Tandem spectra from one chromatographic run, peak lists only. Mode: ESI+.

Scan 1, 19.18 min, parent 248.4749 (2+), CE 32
Mass: 227.4513; 188.0217; 220.4437; 159.0639; 227.9519; 236.4565; 146.9745; 234.0293; 189.0073; 147.9904; 289.9196; 229.4488; 233.1540; 186.0060; 96.9379; 236.9578; 115.0755; 99.0434; 217.0099; 220.9449; 193.9959; 216.0196; 220.0420; 152.9861; 235.0165; 234.4597; 170.9967; 241.8625
I: 1000; 467; 451; 383; 349; 341; 322; 315; 313; 258; 217; 205; 183; 182; 176; 159; 142; 137; 136; 133; 128; 111; 108; 104; 98; 84; 83; 81

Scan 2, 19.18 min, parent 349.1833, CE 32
Mass: 349.1830; 320.9586; 272.9822; 200.8784; 302.9466; 218.8897; 216.8722; 139.0154; 80.9476; 338.9666; 64.9773; 217.8743; 250.9623; 51.9402; 284.9379; 201.8835; 199.8705; 303.9522; 317.1295; 232.9049
I: 1000; 117; 76; 70; 62; 56; 51; 20; 15; 12; 12; 10; 10; 10; 10; 9; 9; 8; 8; 8

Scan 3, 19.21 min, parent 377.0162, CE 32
Mass: 349.4099; 340.4026; 296.9538; 328.4034; 348.4105; 358.4158; 321.3799; 348.9109; 337.4038; 202.8742; 316.9598; 218.8687; 356.4182; 278.9433; 90.9772; 314.9615; 320.8918; 312.3726; 348.8264; 346.9227; 252.8523; 331.3979; 349.9081; 339.9011; 275.9381; 364.9198; 83.9302; 260.9371
I: 1000; 399; 269; 269; 235; 202; 185; 183; 166; 157; 151; 146; 128; 126; 121; 120; 116; 112; 105; 105; 100; 97; 94; 84; 79; 78; 77; 76

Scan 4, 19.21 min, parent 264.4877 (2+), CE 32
Mass: 227.4516; 234.4594; 236.4568; 227.9517; 220.4440; 146.9747; 243.4645; 234.9606; 289.9184; 236.9565; 229.4500; 96.9379; 128.9642; 218.4460; 220.9442; 74.9377; 241.8610; 210.8794; 226.9560; 209.8775; 208.8833; 203.8807; 135.9698; 57.9350; 271.9078; 211.4400; 218.9525; 243.9667
I: 1000; 420; 411; 314; 196; 179; 168; 159; 143; 123; 114; 95; 82; 67; 63; 60; 58; 58; 55; 50; 49; 46; 45; 44; 44; 44; 42; 41

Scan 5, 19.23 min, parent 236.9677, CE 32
Mass: 108.9594; 223.0633; 106.9438; 71.0493; 222.9536; 191.0192; 150.9905; 126.9698; 205.0030; 93.9358; 209.0327; 122.9747; 76.9334; 207.0673; 120.9597; 94.9443; 148.9714; 73.0471; 161.0103; 189.0053; 177.0037; 160.9746; 190.9854; 132.9782; 116.9830; 146.9933; 90.9759; 158.9943
I: 1000; 495; 479; 210; 174; 162; 121; 120; 116; 115; 113; 107; 105; 104; 99; 97; 94; 81; 81; 76; 72; 69; 62; 58; 57; 54; 51; 51

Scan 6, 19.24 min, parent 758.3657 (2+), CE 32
Mass: 184.0735; 598.8903; 125.0000; 599.8956; 439.9155; 596.8967
I: 1000; 91; 44; 43; 38; 36

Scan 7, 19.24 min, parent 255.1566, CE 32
Mass: 87.0805; 212.8793; 80.9483; 76.9334; 216.8932; 230.8918; 196.9583; 223.0948; 241.0434; 84.9600; 198.8811; 98.9842; 223.1353; 213.0122; 105.0351; 215.8887; 208.9779; 59.9311; 180.9254; 186.9372; 181.0853; 147.0146; 125.0265; 62.9319; 80.9389
I: 1000; 491; 418; 415; 254; 238; 234; 227; 213; 197; 173; 170; 152; 151; 134; 123; 121; 118; 117; 116; 111; 109; 109; 91; 85

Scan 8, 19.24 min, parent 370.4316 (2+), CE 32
Mass: 322.9522; 304.9416; 202.8736; 311.2943; 310.9327; 220.8846; 324.9487; 218.8677; 292.9238; 342.4016; 286.9287; 335.3893; 342.8771; 336.9667; 349.4137; 328.9415; 342.9626; 318.9585; 90.9768; 80.9479; 184.8634; 340.9659; 341.8948; 335.8925; 333.3941; 340.4088; 360.9018; 349.9085
I: 1000; 948; 627; 627; 490; 309; 291; 271; 264; 205; 173; 166; 155; 153; 141; 128; 112; 102; 96; 89; 81; 77; 76; 74; 73; 66; 66; 64

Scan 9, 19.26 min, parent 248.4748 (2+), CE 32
Mass: 227.4511; 188.0215; 220.4447; 236.4568; 227.9531; 146.9745; 159.0641; 189.0054; 234.0280; 289.9197; 147.9907; 96.9379; 229.4488; 186.0054; 233.1550; 234.4607; 193.9956; 115.0751; 99.0440; 203.8832; 236.9553; 220.9914; 116.9853; 128.9648; 114.9487; 217.0063; 67.9348; 220.9464
I: 1000; 500; 485; 386; 365; 358; 358; 338; 294; 288; 251; 228; 196; 144; 132; 132; 123; 119; 117; 109; 105; 105; 104; 101; 100; 98; 97; 91

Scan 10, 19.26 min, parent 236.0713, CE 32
Mass: 107.9616; 174.0065; 125.9722; 176.0219; 108.9594; 106.9640; 51.9400; 175.9966; 208.0504; 83.9300; 207.9670; 221.9543; 127.9671; 130.9432; 105.0330; 106.9433; 222.0279; 104.9479; 193.9987; 189.9571; 190.0383; 101.9403; 75.9357; 90.9770; 121.9772; 86.0966; 89.9511; 119.9511
I: 1000; 705; 378; 355; 213; 171; 170; 165; 163; 148; 132; 131; 129; 124; 117; 103; 99; 94; 92; 83; 79; 73; 73; 71; 69; 68; 68; 68

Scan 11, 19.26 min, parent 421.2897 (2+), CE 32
Mass: 184.0735; 412.7860; 411.7834; 86.0964; 236.2372; 412.2847; 256.0054; 80.9475; 341.2638; 264.2681; 259.0009; 125.0002; 155.0097; 640.4927; 532.3681; 90.9768; 195.0652; 237.2408; 105.8777; 240.3287; 67.0544; 66.2352; 64.3256; 184.1031
I: 1000; 419; 321; 183; 178; 105; 89; 88; 71; 63; 60; 54; 53; 40; 39; 38; 37; 36; 35; 35; 34; 28; 26; 20

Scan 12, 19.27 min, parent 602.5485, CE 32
Mass: 602.5480; 252.2702; 66.9462; 80.9478; 95.0861; 487.3723; 66.9527
I: 1000; 63; 31; 20; 17; 16; 15

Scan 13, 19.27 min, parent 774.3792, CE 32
Mass: 184.0737; 185.0777; 86.0964; 439.9187; 124.9999; 598.8850; 167.9811; 124.9384; 120.9671; 196.1442; 123.9467
I: 1000; 121; 85; 76; 67; 59; 59; 36; 32; 29; 29

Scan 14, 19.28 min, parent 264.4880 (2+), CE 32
Mass: 227.4517; 234.4595; 236.4570; 227.9516; 220.4438; 236.9568; 243.4647; 146.9746; 234.9598; 289.9185; 229.4484; 218.4466; 96.9379; 128.9642; 220.9445; 209.8767; 74.9376; 226.9565; 243.9658; 210.8789; 241.8604; 135.9699; 106.9593; 229.9503; 203.8804; 218.9491; 208.8817; 57.9350
I: 1000; 458; 454; 354; 216; 170; 168; 168; 168; 139; 107; 87; 78; 77; 69; 66; 62; 61; 60; 55; 54; 53; 45; 44; 43; 42; 41; 41

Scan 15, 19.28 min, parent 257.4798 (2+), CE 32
Mass: 210.9725; 180.9613; 196.9568; 125.0271; 194.9770; 202.8868; 218.8815; 224.9885; 217.8824; 80.9481; 242.9997; 227.4529; 219.8787; 228.9827; 203.8829; 166.9475; 199.8734; 214.9686; 197.9568; 51.9405; 216.8888; 181.9632; 182.9415; 87.0802; 211.0141; 67.9354; 200.8971; 140.0690
I: 1000; 737; 643; 419; 414; 333; 308; 303; 265; 197; 187; 150; 144; 138; 135; 125; 123; 120; 98; 98; 98; 94; 88; 85; 85; 79; 76; 75

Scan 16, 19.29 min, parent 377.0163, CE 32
Mass: 349.4084; 296.9536; 340.4041; 348.4094; 328.4000; 356.4195; 278.9426; 358.4121; 348.9104; 202.8731; 316.9678; 218.8693; 337.4074; 347.4107; 260.9319; 312.3724; 321.3802; 346.9139; 302.8021; 220.8850; 90.9771; 310.9719; 349.9034; 314.9662; 325.3852; 203.8834; 365.4174; 96.9382
I: 1000; 438; 299; 289; 234; 216; 194; 194; 171; 145; 138; 126; 123; 121; 110; 106; 102; 99; 94; 94; 92; 90; 87; 85; 82; 81; 81; 80

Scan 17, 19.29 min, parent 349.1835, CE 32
Mass: 349.1829; 320.9584; 302.9464; 272.9815; 218.8904; 216.8743; 200.8788; 139.0157; 217.8815; 80.9478; 67.9342; 64.9778; 232.9048; 268.9925; 338.9703; 102.9471; 214.8965; 228.8710; 284.9262; 234.8731; 256.8740; 199.8723; 203.0170; 235.2658; 82.9440
I: 1000; 112; 78; 78; 65; 55; 54; 20; 17; 16; 15; 12; 12; 11; 10; 10; 9; 9; 9; 9; 9; 8; 8; 8; 8

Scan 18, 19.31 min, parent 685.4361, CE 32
Mass: 685.4354; 76.1535; 76.1644; 184.0737; 670.4027; 171.3427
I: 1000; 32; 15; 11; 11; 11

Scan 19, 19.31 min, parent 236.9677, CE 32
Mass: 108.9593; 106.9436; 223.0636; 71.0493; 191.0186; 222.9529; 122.9748; 76.9329; 209.0298; 93.9356; 120.9598; 94.9439; 150.9908; 148.9720; 126.9694; 205.0022; 177.0041; 207.0670; 160.9743; 158.9935; 190.9848; 73.0463; 90.9757; 161.0094; 189.0046; 60.9377; 116.9831; 132.9779
I: 1000; 488; 399; 188; 183; 168; 131; 117; 110; 97; 97; 95; 93; 87; 86; 76; 76; 75; 72; 66; 65; 63; 59; 58; 58; 54; 52; 51

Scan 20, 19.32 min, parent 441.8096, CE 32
Mass: 315.1567; 171.0049; 302.7985; 316.1657; 216.9316; 177.8726; 60.0369
I: 1000; 265; 195; 186; 132; 128; 112

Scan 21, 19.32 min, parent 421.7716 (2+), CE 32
Mass: 184.0734; 412.7834; 506.3610; 86.0964; 413.2836; 412.2843; 337.1830; 124.9998; 259.0030; 251.1230; 336.1857; 318.1722; 262.2540; 507.3646; 355.1974; 185.0774; 335.1682; 264.2695; 640.5016; 81.0700; 163.0143; 411.7784; 273.9978; 69.0705; 60.0811; 260.2358; 71.0857; 102.0923
I: 1000; 382; 201; 197; 144; 109; 105; 68; 62; 51; 48; 44; 43; 41; 41; 40; 36; 33; 32; 29; 28; 27; 26; 24; 24; 23; 22; 22

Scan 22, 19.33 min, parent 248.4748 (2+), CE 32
Mass: 227.4519; 188.0221; 236.4562; 159.0647; 146.9742; 220.4422; 189.0033; 234.0317; 227.9524; 289.9179; 147.9901; 186.0059; 229.4488; 96.9374; 234.4601; 99.0444; 233.1535; 216.0178; 235.0138; 236.9569; 217.0051; 115.0753; 170.9956; 116.9846; 114.9482; 220.0403; 193.9947; 175.9860
I: 1000; 626; 474; 413; 357; 327; 306; 303; 260; 255; 246; 245; 234; 220; 155; 149; 142; 131; 128; 128; 121; 120; 118; 105; 103; 103; 102; 97

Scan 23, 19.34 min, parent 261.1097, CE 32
Mass: 220.8791; 247.0532; 202.8673; 217.0386; 218.8696; 219.8761; 133.9751; 102.9482; 67.9351; 221.8799; 84.9380; 51.9403; 201.8673
I: 1000; 485; 399; 342; 332; 332; 293; 279; 230; 172; 159; 153; 142

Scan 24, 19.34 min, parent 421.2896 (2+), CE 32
Mass: 184.0735; 412.7840; 411.7849; 506.3615; 86.0965; 412.2864; 337.1833; 336.1887; 251.1217; 125.0005; 256.0047; 259.0023; 318.1741; 335.1681; 355.1944; 262.2545; 185.0775; 71.0858; 273.9964; 104.1086; 640.4905; 163.0157; 95.0858; 80.9488; 155.0104; 354.2005; 79.0546; 81.0702
I: 1000; 361; 272; 266; 192; 128; 124; 96; 76; 72; 66; 63; 56; 53; 49; 45; 42; 39; 36; 33; 32; 29; 29; 28; 26; 25; 24; 24

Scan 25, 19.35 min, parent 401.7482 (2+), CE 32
Mass: 216.9549; 271.9831; 57.0702; 215.9554; 71.0854; 272.9785; 95.0855; 283.2636; 213.9505; 605.5394; 312.2967; 85.1013; 83.0856; 109.1015; 81.0695; 69.0699; 269.9703; 538.2443; 337.1837; 340.1855; 539.2448; 228.9398; 494.2025; 97.1019; 214.9421; 475.1712; 226.9398; 260.1143
I: 1000; 885; 880; 810; 512; 479; 470; 462; 446; 388; 379; 368; 361; 343; 315; 313; 289; 257; 232; 230; 228; 215; 207; 199; 190; 186; 186; 181

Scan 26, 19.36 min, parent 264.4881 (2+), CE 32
Mass: 227.4516; 236.4568; 234.4596; 227.9520; 220.4433; 234.9599; 146.9744; 243.4655; 289.9181; 236.9561; 229.4495; 96.9379; 128.9637; 220.9433; 74.9377; 210.8803; 209.8767; 241.8599; 243.9646; 218.4462; 114.9484; 226.9558; 208.8815; 235.9607; 211.4391; 57.9349; 135.9695; 271.9072
I: 1000; 453; 442; 341; 228; 188; 186; 157; 140; 125; 107; 100; 79; 71; 67; 61; 60; 57; 56; 51; 50; 49; 48; 48; 47; 46; 44; 42

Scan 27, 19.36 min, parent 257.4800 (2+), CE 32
Mass: 210.9721; 180.9620; 196.9562; 194.9769; 125.0267; 224.9892; 202.8859; 218.8792; 217.8837; 219.8796; 166.9465; 227.4508; 242.9999; 67.9348; 197.9588; 203.8817; 214.9675; 87.0807; 182.9415; 146.9750; 236.4604; 211.9789; 228.9840; 80.9471; 243.0564; 179.0032; 162.9512; 216.8793
I: 1000; 737; 727; 412; 372; 359; 358; 318; 303; 236; 158; 142; 140; 125; 122; 111; 111; 108; 92; 89; 83; 82; 81; 79; 76; 73; 71; 68

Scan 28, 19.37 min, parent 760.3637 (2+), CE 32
Mass: 184.0736; 598.8912; 125.0000; 439.9147; 599.8884; 185.0772; 757.8665
I: 1000; 96; 51; 35; 33; 31; 23

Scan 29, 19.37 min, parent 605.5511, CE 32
Mass: 605.5518; 95.0857; 81.0700; 57.0702; 109.1014; 71.0857; 69.0701; 97.1014; 83.0856; 67.0545; 85.1013; 121.1013; 265.2528; 55.0545; 135.1169; 123.1171; 111.1170; 93.0699; 267.2690; 107.0857; 149.1320; 79.0544; 137.1323; 247.2403; 151.1488; 165.1650; 125.1328; 153.1282
I: 1000; 347; 285; 266; 227; 222; 222; 210; 208; 161; 148; 125; 109; 107; 102; 93; 92; 72; 66; 50; 50; 44; 41; 27; 25; 19; 17; 17

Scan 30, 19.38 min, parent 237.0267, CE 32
Mass: 108.9593; 106.9437; 223.0638; 71.0493; 222.9528; 191.0189; 76.9330; 209.0291; 148.9721; 150.9898; 94.9436; 126.9695; 93.9359; 120.9592; 73.0467; 122.9747; 160.9761; 177.0055; 161.0084; 205.0039; 132.9780; 189.0039; 207.0665; 116.9826; 90.9757; 60.9377; 146.9943; 77.9400
I: 1000; 453; 427; 202; 164; 154; 117; 108; 107; 105; 101; 93; 90; 86; 80; 79; 78; 73; 70; 66; 61; 60; 59; 51; 50; 48; 48; 43

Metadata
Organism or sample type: Homo sapiens
Instrument: Thermo Q Exactive HF-X Orbitrap
Clinical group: low semen quality
Material: seminal plasma
Birth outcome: Not-live birth
Sample: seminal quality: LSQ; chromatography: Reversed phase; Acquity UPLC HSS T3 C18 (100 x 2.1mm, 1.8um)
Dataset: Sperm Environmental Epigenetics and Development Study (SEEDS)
